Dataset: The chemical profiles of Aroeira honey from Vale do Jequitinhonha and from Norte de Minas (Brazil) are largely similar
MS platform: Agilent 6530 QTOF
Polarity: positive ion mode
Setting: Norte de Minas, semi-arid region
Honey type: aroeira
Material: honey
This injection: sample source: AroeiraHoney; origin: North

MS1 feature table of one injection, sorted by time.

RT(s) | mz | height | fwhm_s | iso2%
663 | 209.112 | 3.5e3 | 4 | -
663 | 227.117 | 3.4e3 | 4 | -
663 | 516.211 | 1.8e3 | 4 | -
663 | 408.160 | 1.3e3 | 5 | -
663 | 327.135 | 1.3e3 | 3 | -
663 | 323.140 | 2.4e3 | 5 | -
663 | 185.070 | 1.6e3 | 5 | -
663 | 382.149 | 1.5e3 | 32 | -
664 | 247.088 | 2.5e3 | 5 | -
664 | 120.953 | 1.0e3 | 25 | -
664 | 245.092 | 3.9e3 | 4 | -
664 | 345.152 | 3.0e3 | 8 | -
664 | 274.176 | 1.4e3 | 5 | -
664 | 268.065 | 1.3e3 | 7 | -
664 | 307.109 | 1.1e3 | 7 | -
664 | 133.098 | 1.0e3 | 2 | -
665 | 365.111 | 2.7e3 | 5 | -
665 | 228.063 | 1.8e3 | 5 | -
665 | 122.131 | 1.4e3 | 12 | -
665 | 203.079 | 1.2e3 | 7 | -
665 | 388.159 | 1.2e3 | 8 | -
665 | 350.106 | 1.1e3 | 7 | -
665 | 325.110 | 1.0e3 | 4 | -
665 | 317.153 | 1.0e3 | 16 | -
665 | 156.137 | 1.0e3 | 3 | -
665 | 348.124 | 2.0e3 | 13 | -
665 | 261.133 | 1.7e3 | 2 | -
665 | 150.113 | 1.4e3 | 5 | -
665 | 146.058 | 1.1e3 | 6 | -
665 | 281.065 | 9.8e2 | 7 | -
666 | 387.094 | 2.2e3 | 4 | -
666 | 351.134 | 1.7e3 | 7 | -
666 | 163.118 | 1.6e3 | 10 | -
666 | 391.129 | 1.5e3 | 5 | -
666 | 279.157 | 1.4e3 | 3 | -
666 | 347.165 | 1.3e3 | 4 | -
666 | 124.990 | 1.1e3 | 17 | -
666 | 541.253 | 1.1e3 | 4 | -
666 | 117.109 | 1.1e3 | 6 | -
666 | 375.187 | 1.0e3 | 3 | -
666 | 114.066 | 9.6e2 | 8 | -
667 | 247.085 | 2.3e3 | 5 | -
667 | 407.128 | 9.7e2 | 11 | -
667 | 285.130 | 2.4e3 | 6 | -
667 | 327.143 | 1.9e3 | 7 | -
667 | 143.061 | 1.3e3 | 5 | -
667 | 116.931 | 1.2e3 | 17 | -
667 | 245.136 | 9.9e2 | 4 | -
668 | 344.148 | 2.4e3 | 6 | -
668 | 132.080 | 1.1e3 | 6 | -
668 | 373.182 | 1.1e3 | 7 | -
668 | 231.109 | 9.7e2 | 6 | -
668 | 162.055 | 9.5e2 | 6 | -
668 | 201.078 | 1.7e3 | 7 | -
668 | 217.050 | 1.6e3 | 8 | -
668 | 309.130 | 1.4e3 | 5 | -
668 | 157.053 | 1.0e3 | 6 | -
668 | 299.107 | 1.0e3 | 4 | -
668 | 351.137 | 9.9e2 | 4 | -
669 | 293.128 | 4.2e3 | 7 | -
669 | 340.177 | 3.0e3 | 5 | -
669 | 444.243 | 1.8e3 | 6 | -
669 | 317.119 | 1.4e3 | 5 | -
669 | 335.137 | 1.1e3 | 3 | -
669 | 120.044 | 1.1e3 | 7 | -
669 | 657.366 | 3.0e3 | 4 | -
669 | 123.116 | 2.2e3 | 11 | -
669 | 348.158 | 1.1e3 | 4 | -
669 | 405.168 | 1.0e3 | 4 | -
670 | 105.069 | 2.6e3 | 5 | -
670 | 401.177 | 1.4e3 | 9 | -
670 | 415.125 | 1.2e3 | 4 | -
670 | 362.217 | 2.7e3 | 4 | -
670 | 151.111 | 2.5e3 | 6 | -
670 | 331.175 | 1.8e3 | 4 | -
670 | 153.090 | 1.6e3 | 7 | -
670 | 265.024 | 1.5e3 | 9 | -
670 | 182.189 | 1.5e3 | 9 | -
670 | 169.122 | 1.4e3 | 4 | -
670 | 127.038 | 1.4e3 | 15 | -
670 | 160.075 | 1.2e3 | 10 | -
671 | 305.062 | 1.5e3 | 5 | -
671 | 150.121 | 1.4e3 | 5 | -
671 | 223.064 | 1.3e3 | 12 | -
671 | 517.221 | 1.2e3 | 10 | -
671 | 312.119 | 1.5e3 | 6 | -
671 | 229.140 | 1.3e3 | 14 | -
671 | 141.958 | 1.2e3 | 34 | -
671 | 138.099 | 1.2e3 | 8 | -
671 | 403.130 | 1.0e3 | 5 | -
671 | 336.099 | 9.5e2 | 5 | -
672 | 251.089 | 2.6e3 | 4 | -
672 | 261.128 | 1.7e3 | 32 | -
672 | 516.212 | 1.6e3 | 4 | -
672 | 483.176 | 1.6e3 | 7 | -
672 | 133.100 | 1.6e3 | 7 | -
672 | 347.169 | 1.5e3 | 6 | -
672 | 311.143 | 1.4e3 | 12 | -
672 | 111.088 | 1.1e3 | 15 | -
672 | 313.171 | 1.1e3 | 6 | -
672 | 369.061 | 1.0e3 | 15 | -
672 | 281.046 | 9.8e2 | 7 | -
672 | 409.142 | 9.8e2 | 7 | -
672 | 160.990 | 2.7e3 | 7 | -
673 | 329.168 | 2.8e3 | 11 | -
673 | 149.061 | 1.8e3 | 8 | -
673 | 350.101 | 1.7e3 | 10 | -
673 | 105.032 | 1.1e3 | 4 | -
673 | 371.166 | 3.4e3 | 9 | -
673 | 112.955 | 1.4e3 | 15 | -
673 | 116.931 | 1.3e3 | 11 | -
673 | 391.283 | 1.3e3 | 20 | -
673 | 303.143 | 1.2e3 | 3 | -
673 | 233.137 | 1.1e3 | 7 | -
673 | 349.182 | 9.8e2 | 17 | -
674 | 159.085 | 1.1e3 | 6 | -
674 | 111.044 | 1.0e3 | 4 | -
674 | 315.152 | 2.0e3 | 8 | -
674 | 213.138 | 1.7e3 | 5 | -
674 | 150.125 | 1.7e3 | 3 | -
674 | 287.145 | 1.4e3 | 7 | -
674 | 477.825 | 1.0e3 | 15 | -
675 | 231.147 | 2.8e3 | 4 | -
675 | 313.176 | 1.3e3 | 13 | -
675 | 149.096 | 1.1e3 | 4 | -
675 | 144.045 | 2.8e3 | 5 | -
675 | 118.064 | 2.4e3 | 8 | -
675 | 217.104 | 1.6e3 | 6 | -
675 | 943.998 | 1.1e3 | 4 | -
675 | 205.087 | 9.7e2 | 4 | -
676 | 135.043 | 2.1e3 | 8 | -
676 | 245.078 | 1.8e3 | 3 | -
676 | 273.220 | 1.1e3 | 5 | -
676 | 130.028 | 1.0e3 | 8 | -
676 | 253.104 | 2.0e3 | 7 | -
676 | 146.060 | 1.7e3 | 6 | -
676 | 268.065 | 1.5e3 | 9 | -
676 | 100.931 | 1.4e3 | 13 | -
676 | 195.097 | 1.4e3 | 7 | -
676 | 215.126 | 1.1e3 | 6 | -
676 | 177.091 | 1.1e3 | 6 | -
676 | 285.138 | 9.6e2 | 7 | -
677 | 109.101 | 3.8e3 | 7 | -
677 | 239.125 | 1.9e3 | 10 | -
677 | 369.061 | 1.2e3 | 4 | -
677 | 243.120 | 1.2e3 | 11 | -
677 | 170.996 | 1.0e3 | 36 | -
677 | 211.064 | 1.7e3 | 10 | -
678 | 186.147 | 1.4e3 | 23 | -
678 | 211.131 | 2.2e3 | 5 | -
678 | 150.127 | 1.7e3 | 4 | -
678 | 446.797 | 1.2e3 | 14 | -
679 | 254.078 | 3.0e3 | 5 | -
679 | 271.151 | 1.7e3 | 7 | -
679 | 153.132 | 1.6e3 | 7 | -
679 | 227.128 | 9.7e2 | 4 | -
679 | 267.117 | 2.9e3 | 8 | -
679 | 109.074 | 2.1e3 | 23 | -
679 | 149.058 | 1.8e3 | 5 | -
679 | 273.098 | 1.6e3 | 4 | -
679 | 277.071 | 1.1e3 | 4 | -
679 | 249.107 | 9.8e2 | 12 | -
680 | 135.116 | 1.6e3 | 16 | -
680 | 114.091 | 1.5e3 | 23 | -
680 | 300.086 | 1.3e3 | 5 | -
680 | 289.128 | 1.3e3 | 12 | -
680 | 113.964 | 1.1e3 | 5 | -
680 | 308.088 | 1.4e3 | 21 | -
680 | 943.992 | 1.3e3 | 21 | -
680 | 331.104 | 1.2e3 | 7 | -
680 | 141.090 | 1.1e3 | 12 | -
681 | 362.190 | 3.0e3 | 4 | -
681 | 158.152 | 1.8e3 | 4 | -
681 | 343.143 | 1.7e3 | 7 | -
681 | 305.160 | 1.7e3 | 5 | -
681 | 370.173 | 1.2e3 | 5 | -
681 | 198.126 | 1.5e3 | 29 | -
681 | 352.102 | 1.5e3 | 3 | -
681 | 388.192 | 1.4e3 | 4 | -
681 | 271.113 | 1.2e3 | 14 | -
681 | 348.123 | 1.2e3 | 6 | -
681 | 441.298 | 9.9e2 | 6 | -
681 | 139.110 | 9.9e2 | 13 | -
681 | 133.064 | 9.8e2 | 5 | -
681 | 489.163 | 9.6e2 | 4 | -
682 | 301.189 | 2.1e3 | 6 | -
682 | 299.161 | 1.2e3 | 16 | -
682 | 241.116 | 9.6e2 | 4 | -
682 | 144.079 | 9.6e2 | 13 | -
682 | 329.170 | 3.6e3 | 10 | -
682 | 483.169 | 2.1e3 | 6 | -
682 | 311.141 | 1.5e3 | 10 | -
682 | 701.395 | 1.1e3 | 6 | -
682 | 151.074 | 1.0e3 | 26 | -
682 | 179.070 | 9.8e2 | 7 | -
683 | 248.077 | 4.1e3 | 5 | -
683 | 262.976 | 1.7e3 | 6 | -
683 | 239.087 | 1.4e3 | 22 | -
683 | 227.013 | 1.4e3 | 5 | -
683 | 347.167 | 1.3e3 | 4 | -
